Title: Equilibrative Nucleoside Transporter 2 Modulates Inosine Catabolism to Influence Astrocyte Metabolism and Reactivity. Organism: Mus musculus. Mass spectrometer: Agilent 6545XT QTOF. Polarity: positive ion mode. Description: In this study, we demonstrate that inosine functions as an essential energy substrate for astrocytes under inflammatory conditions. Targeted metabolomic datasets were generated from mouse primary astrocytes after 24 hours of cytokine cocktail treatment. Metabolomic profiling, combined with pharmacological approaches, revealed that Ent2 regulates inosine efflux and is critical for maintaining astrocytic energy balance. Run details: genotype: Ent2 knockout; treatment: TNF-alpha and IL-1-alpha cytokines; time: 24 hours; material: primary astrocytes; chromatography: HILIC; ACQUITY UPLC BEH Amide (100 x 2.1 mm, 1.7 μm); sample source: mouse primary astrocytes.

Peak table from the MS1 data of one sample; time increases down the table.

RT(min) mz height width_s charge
2.97 139.094 3.8e2 18 -
2.98 116.107 1.5e3 6 -
2.98 420.014 1.0e3 9 -
2.98 262.121 5.6e2 4 -
2.98 545.027 5.3e2 6 -
2.98 817.037 4.5e2 4 -
2.98 168.043 4.4e2 11 -
2.98 196.144 4.3e2 7 -
2.98 114.066 4.3e2 5 -
2.98 105.954 3.8e2 3 -
2.98 79.054 3.5e2 5 -
2.98 82.914 3.0e2 14 -
2.98 121.102 2.9e2 3 -
2.98 427.376 2.9e2 3 -
2.98 361.190 8.3e2 6 -
2.98 139.051 4.1e2 5 -
2.98 692.023 3.5e2 4 -
2.98 399.347 3.3e2 3 -
2.98 223.977 3.2e2 4 -
2.98 113.060 2.8e2 3 -
2.98 195.122 2.8e2 3 -
2.99 795.056 8.5e2 7 -
2.99 163.115 6.7e2 9 -
2.99 102.091 6.3e2 12 -
2.99 95.086 4.2e2 3 -
2.99 213.208 3.7e2 6 -
3.00 375.097 2.6e2 4 -
3.01 163.974 1.4e3 12 -
3.01 131.118 1.2e3 8 -
3.01 670.041 5.7e2 7 -
3.01 85.910 5.4e2 21 -
3.01 279.059 5.2e2 2 -
3.01 93.057 3.8e2 2 -
3.01 399.032 3.3e2 4 -
3.01 797.053 3.1e2 2 -
3.02 297.159 8.2e2 3 -
3.03 648.060 9.2e2 7 -
3.03 273.017 8.5e2 11 -
3.03 524.047 6.0e2 6 -
3.03 413.999 6.4e2 11 -
